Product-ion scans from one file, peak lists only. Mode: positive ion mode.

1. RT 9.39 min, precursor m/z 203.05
203.05 (Intensität 9999)
186.05 (Intensität 4692)
125.01 (Intensität 2771)
185.04 (Intensität 850)
109.01 (Intensität 630)
97.01 (Intensität 511)
126.01 (Intensität 153)
94.04 (Intensität 129)
78.05 (Intensität 95)
